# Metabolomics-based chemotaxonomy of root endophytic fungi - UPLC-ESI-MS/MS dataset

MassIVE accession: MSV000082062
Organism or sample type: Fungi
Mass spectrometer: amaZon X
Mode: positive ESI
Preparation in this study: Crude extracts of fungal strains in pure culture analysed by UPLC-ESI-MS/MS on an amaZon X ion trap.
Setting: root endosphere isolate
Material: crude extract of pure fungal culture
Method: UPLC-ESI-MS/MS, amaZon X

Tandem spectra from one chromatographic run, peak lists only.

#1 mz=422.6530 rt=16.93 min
134.152 (9), 148.135 (10), 162.105 (3), 195.106 (12), 239.114 (3), 322.194 (9), 336.291 (100), 337.287 (26), 338.271 (3), 350.255 (9), 351.262 (7), 364.278 (4), 377.239 (8), 378.291 (4)

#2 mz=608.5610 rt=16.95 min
284.922 (24), 327.311 (33), 354.979 (100), 395.272 (22), 455.272 (32), 496.241 (24), 547.351 (30), 551.268 (69), 567.323 (40), 579.406 (25), 589.498 (44), 590.329 (25), 591.459 (38), 606.556 (40)

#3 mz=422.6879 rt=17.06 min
134.102 (6), 148.124 (9), 162.091 (6), 195.092 (59), 196.073 (6), 322.241 (14), 336.224 (100), 337.311 (39), 350.277 (13), 351.227 (13), 376.873 (8), 377.203 (49), 378.211 (11), 379.434 (5)

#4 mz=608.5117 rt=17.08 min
311.047 (13), 313.322 (11), 327.231 (53), 328.268 (19), 354.166 (12), 355.043 (80), 495.219 (14), 527.521 (10), 551.271 (46), 564.346 (20), 589.347 (12), 591.089 (10), 591.278 (13), 606.503 (100)

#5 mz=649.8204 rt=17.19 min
371.374 (73), 409.270 (35), 483.327 (66), 517.336 (34), 518.543 (44), 523.196 (36), 525.279 (43), 603.310 (100), 605.323 (35), 608.278 (35), 614.547 (38), 631.444 (43), 647.577 (67), 648.245 (80)

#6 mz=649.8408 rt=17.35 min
371.299 (100), 387.166 (7), 483.233 (8), 497.216 (8), 517.400 (7), 518.356 (7), 547.350 (7), 603.296 (17), 604.378 (7), 630.550 (7), 631.491 (13), 633.385 (9), 647.441 (41), 648.283 (34)

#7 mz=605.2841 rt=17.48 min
265.297 (60), 437.215 (20), 545.313 (18), 559.314 (37), 560.328 (20), 563.174 (21), 585.565 (26), 586.157 (18), 586.470 (28), 586.964 (17), 587.698 (20), 588.449 (25), 595.500 (26), 603.358 (100)

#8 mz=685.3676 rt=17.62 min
268.972 (4), 355.047 (8), 429.043 (53), 430.034 (20), 431.062 (13), 631.591 (5), 640.284 (26), 641.316 (12), 648.601 (8), 650.556 (9), 666.621 (100), 667.639 (39), 668.587 (37), 683.415 (8)

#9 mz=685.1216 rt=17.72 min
282.339 (5), 355.023 (7), 429.062 (24), 430.015 (12), 431.040 (6), 632.551 (4), 640.353 (10), 641.331 (2), 648.614 (9), 650.563 (7), 666.619 (100), 667.611 (46), 668.559 (60), 683.305 (2)

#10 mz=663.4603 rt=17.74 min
336.159 (33), 337.182 (9), 449.255 (15), 450.181 (6), 495.251 (18), 523.467 (98), 549.276 (62), 550.242 (28), 551.273 (75), 552.344 (18), 607.299 (100), 608.283 (33), 641.520 (6), 644.885 (5)

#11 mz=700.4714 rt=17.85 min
282.273 (3), 634.677 (3), 646.661 (3), 664.569 (13), 665.570 (6), 682.617 (100), 683.581 (40)

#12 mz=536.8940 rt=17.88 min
264.307 (31), 265.306 (3), 272.273 (6), 439.197 (2), 495.674 (2), 500.459 (2), 506.109 (3), 506.468 (27), 507.493 (8), 518.490 (100), 519.431 (38), 520.503 (6)

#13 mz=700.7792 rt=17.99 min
646.513 (4), 664.615 (14), 665.579 (6), 682.618 (100), 683.153 (3), 683.616 (45), 684.557 (2)

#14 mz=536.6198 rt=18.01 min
252.207 (4), 264.231 (36), 265.330 (13), 272.291 (5), 282.349 (6), 494.854 (4), 506.510 (27), 507.465 (15), 514.146 (4), 515.827 (4), 518.444 (100), 518.709 (11), 519.487 (45), 520.564 (4)

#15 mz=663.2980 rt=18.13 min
336.230 (19), 337.171 (7), 449.235 (14), 495.174 (10), 523.531 (23), 549.253 (51), 550.199 (13), 551.268 (66), 551.890 (7), 552.303 (32), 607.335 (100), 608.298 (43), 639.260 (7), 647.297 (7)

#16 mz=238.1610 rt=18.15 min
132.990 (2), 157.101 (4), 175.044 (3), 177.987 (2), 190.934 (6), 192.012 (5), 194.959 (3), 206.029 (100), 208.987 (5), 211.178 (3), 217.938 (6), 218.989 (11), 235.944 (16)

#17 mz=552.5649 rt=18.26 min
359.925 (16), 361.898 (100), 362.864 (15), 455.204 (10), 472.179 (9), 472.692 (12), 473.040 (9), 491.003 (16), 491.949 (18), 492.293 (16), 492.584 (10), 493.294 (15), 523.436 (10), 523.846 (12)

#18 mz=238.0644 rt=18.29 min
118.085 (8), 160.928 (4), 177.185 (5), 190.986 (10), 192.021 (16), 206.050 (100), 207.044 (10), 208.003 (5), 208.903 (5), 213.838 (6), 217.914 (20), 218.925 (12), 219.108 (9), 236.009 (36)

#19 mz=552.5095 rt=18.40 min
359.912 (18), 361.883 (100), 362.907 (12), 471.722 (10), 473.750 (11), 491.039 (18), 491.346 (10), 491.798 (11), 492.460 (11), 493.345 (12), 493.930 (11), 522.705 (12), 523.338 (17), 523.618 (14)

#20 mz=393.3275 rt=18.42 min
157.066 (8), 167.075 (8), 171.040 (9), 211.125 (13), 251.153 (17), 265.123 (8), 267.141 (41), 268.168 (100), 269.144 (49), 270.254 (9), 335.231 (26), 375.312 (10), 376.295 (27), 377.373 (7)

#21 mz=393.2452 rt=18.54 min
183.144 (8), 199.164 (8), 211.129 (11), 213.160 (6), 251.144 (21), 267.100 (24), 268.135 (100), 269.211 (36), 309.214 (8), 323.157 (7), 335.245 (26), 375.208 (13), 376.220 (23), 377.303 (8)

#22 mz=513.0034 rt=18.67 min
455.115 (79), 468.060 (70), 474.138 (88), 475.163 (90), 486.500 (99), 491.024 (57), 491.252 (74), 491.915 (100), 492.333 (79), 492.533 (76), 494.385 (73), 495.190 (100), 501.523 (60), 505.034 (72)

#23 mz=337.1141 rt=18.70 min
115.090 (7), 143.056 (38), 189.010 (59), 205.068 (100), 206.106 (6), 221.083 (14), 231.071 (18), 249.074 (26), 266.046 (9), 267.044 (71), 268.028 (6), 278.883 (14), 291.814 (5), 293.773 (16)

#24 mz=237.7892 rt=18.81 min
117.948 (5), 161.099 (5), 175.025 (8), 176.944 (6), 177.790 (5), 190.991 (7), 191.976 (9), 196.147 (5), 206.057 (100), 207.054 (8), 213.866 (5), 217.941 (31), 218.896 (20), 235.918 (29)

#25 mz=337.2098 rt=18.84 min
143.063 (20), 188.996 (61), 190.008 (5), 205.085 (100), 206.105 (13), 221.077 (16), 231.055 (22), 249.070 (33), 266.055 (7), 267.046 (78), 268.040 (8), 291.814 (8), 292.910 (7), 293.812 (16)

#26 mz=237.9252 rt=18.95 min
111.057 (3), 147.032 (4), 191.040 (10), 192.145 (4), 195.115 (6), 206.033 (100), 207.934 (5), 209.027 (6), 213.870 (11), 216.990 (6), 217.957 (14), 218.866 (7), 219.097 (6), 235.930 (30)

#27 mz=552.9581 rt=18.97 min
361.887 (100), 362.855 (31), 464.157 (13), 466.087 (13), 479.731 (13), 490.712 (19), 491.162 (22), 491.906 (13), 492.288 (15), 493.784 (13), 495.104 (19), 522.792 (11), 523.108 (15), 535.908 (11)

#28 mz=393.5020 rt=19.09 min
173.119 (6), 199.053 (9), 227.131 (7), 251.117 (15), 253.078 (6), 267.116 (20), 268.142 (100), 269.173 (36), 283.132 (5), 323.224 (7), 335.226 (7), 375.242 (8), 376.252 (9), 380.209 (5)

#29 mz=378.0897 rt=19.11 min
145.117 (39), 157.081 (54), 159.109 (49), 197.063 (35), 199.136 (33), 211.137 (38), 225.118 (45), 241.128 (44), 251.179 (78), 253.147 (100), 283.296 (29), 293.203 (60), 309.290 (69), 375.102 (33)

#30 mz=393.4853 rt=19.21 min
173.042 (19), 199.104 (27), 239.178 (12), 253.190 (11), 267.121 (39), 268.147 (100), 269.144 (70), 291.205 (11), 311.157 (10), 335.235 (25), 337.148 (12), 352.795 (11), 375.333 (10), 376.315 (12)

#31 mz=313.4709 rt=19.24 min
109.125 (71), 123.116 (60), 124.929 (23), 137.111 (43), 138.147 (53), 150.928 (27), 154.084 (36), 239.190 (57), 240.231 (56), 257.211 (100), 258.198 (24), 286.054 (46), 296.838 (25), 297.772 (42)

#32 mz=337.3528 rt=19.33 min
115.051 (5), 143.068 (19), 189.039 (69), 190.010 (13), 205.064 (100), 206.059 (16), 221.010 (15), 231.052 (23), 249.094 (44), 249.955 (5), 267.024 (86), 268.055 (11), 268.928 (5), 303.266 (7)

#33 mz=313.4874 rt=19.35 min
109.094 (100), 123.071 (52), 138.090 (24), 151.115 (26), 165.139 (29), 187.103 (41), 223.209 (30), 239.147 (86), 257.273 (67), 272.866 (27), 286.911 (44), 289.740 (23), 291.835 (34), 295.053 (28)
